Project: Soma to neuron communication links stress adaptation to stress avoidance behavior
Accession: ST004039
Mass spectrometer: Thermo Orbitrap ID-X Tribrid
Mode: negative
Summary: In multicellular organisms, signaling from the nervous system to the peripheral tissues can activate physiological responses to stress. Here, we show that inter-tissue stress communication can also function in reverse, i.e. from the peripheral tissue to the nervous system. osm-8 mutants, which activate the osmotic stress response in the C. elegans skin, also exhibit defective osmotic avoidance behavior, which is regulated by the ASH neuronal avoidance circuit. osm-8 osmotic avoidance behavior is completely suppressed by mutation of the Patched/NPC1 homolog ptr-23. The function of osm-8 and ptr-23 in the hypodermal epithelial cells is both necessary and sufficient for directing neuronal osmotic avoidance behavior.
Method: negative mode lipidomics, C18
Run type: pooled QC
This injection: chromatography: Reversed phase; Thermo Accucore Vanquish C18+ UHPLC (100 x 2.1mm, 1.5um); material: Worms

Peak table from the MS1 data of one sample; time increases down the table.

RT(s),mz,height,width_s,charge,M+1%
929,719.3135,1.0e5,15,-,-
929,1476.0766,1.0e5,6,-,-
929,789.5400,9.8e4,8,-,-
929,531.2442,6.2e4,70,-,-
929,416.2368,5.6e4,21,-,-
929,305.1240,5.3e4,107,-,-
929,474.2861,5.0e4,29,-,-
929,575.2706,5.0e4,15,-,-
930,612.5567,2.4e5,6,-,-
930,418.2160,9.1e4,195,-,-
930,563.2708,5.0e4,18,-,-
932,555.5355,4.4e5,6,1,38
932,865.6358,1.9e5,6,1,46
932,838.6167,1.3e5,6,-,-
932,465.2338,6.6e4,58,-,-
932,455.3011,5.4e4,18,-,-
933,770.5306,1.5e5,6,-,-
933,944.6638,1.1e5,6,-,-
933,509.2601,5.7e4,18,-,-
935,798.6003,7.0e4,8,-,-
935,295.1185,5.8e4,58,-,-
935,466.3100,5.1e4,38,-,-
936,896.6372,1.0e5,6,-,-
936,830.6354,8.8e4,6,-,-
936,864.5726,7.0e4,8,-,-
936,321.1917,4.9e4,37,-,-
936,261.1705,4.7e4,47,-,-
938,729.5878,3.8e5,6,1,53
938,818.6272,1.4e5,9,1,50
938,827.5878,1.1e5,8,-,-
938,773.5889,1.1e5,8,-,-
939,675.5198,1.7e5,6,-,-
939,954.6397,1.3e5,12,1,51
939,365.2670,8.4e4,20,-,-
939,928.6243,6.5e4,8,-,-
941,625.5046,3.1e5,14,1,42
941,856.6424,1.4e5,9,1,48
942,571.4940,4.3e5,6,1,34
942,800.5797,2.6e5,6,1,41
942,716.5100,1.5e5,6,-,-
942,910.6524,1.2e5,6,-,-
944,802.5953,3.5e5,6,1,59
944,714.3006,2.8e5,8,-,-
944,624.5568,2.0e5,8,-,-
944,800.3601,1.5e5,9,-,-
944,716.2972,1.2e5,5,-,-
944,852.5719,6.9e4,6,-,-
945,819.6586,1.8e5,8,1,52
945,838.3054,1.8e5,8,1,51
945,776.5586,1.7e5,8,-,-
945,1480.1083,1.2e5,6,-,-
945,791.5552,1.2e5,8,-,-
945,1482.1217,6.8e4,9,-,-
945,314.0098,6.6e4,12,-,-
947,830.5901,6.9e4,8,-,-
948,1490.1161,3.8e5,8,1,89
950,657.5422,4.6e5,8,1,33
950,826.5564,4.4e5,9,1,60
950,1460.1053,3.2e5,5,-,-
950,630.5226,1.4e5,11,1,39
950,1445.1139,1.4e5,6,-,-
950,744.5101,1.3e5,6,-,-
950,744.5984,1.1e5,6,-,-
950,778.5744,1.1e5,12,-,-
950,862.6439,7.5e4,6,-,-
950,473.2023,6.5e4,43,-,-
950,499.3270,5.0e4,12,-,-
950,507.2806,4.8e4,44,-,-
951,796.5459,1.9e5,8,1,46
951,1498.1213,1.6e5,6,1,77
951,1483.1278,6.4e4,8,-,-
951,257.2396,6.4e4,120,-,-
951,708.5389,5.7e4,6,-,-
951,499.2907,5.1e4,21,-,-
951,389.1449,4.9e4,35,-,-
951,478.2373,4.7e4,14,-,-
951,445.2802,4.7e4,17,-,-
951,491.2128,4.7e4,40,-,-
953,782.5694,4.2e5,8,1,55
953,834.5621,2.4e5,6,1,49
953,954.6400,1.2e5,9,-,-
953,353.1965,7.7e4,96,-,-
953,467.3736,5.2e4,50,-,-
953,409.4046,5.1e4,26,-,-
953,551.2706,4.9e4,23,-,-
953,393.1762,4.9e4,21,-,-
955,849.6683,2.2e5,8,1,45
955,417.2489,1.2e5,79,-,-
955,1488.1924,1.1e5,8,1,51
955,395.3162,6.3e4,29,-,-
955,405.2488,5.7e4,14,-,-
955,459.2958,4.9e4,24,-,-
955,376.1690,4.7e4,40,-,-
956,689.5668,2.1e5,9,1,51
956,662.5491,1.2e5,8,-,-
956,818.6250,7.3e4,6,-,-
956,483.3686,6.7e4,20,-,-
956,267.1600,6.3e4,49,-,-
956,462.2422,6.0e4,61,-,-
956,469.3530,5.5e4,40,-,-
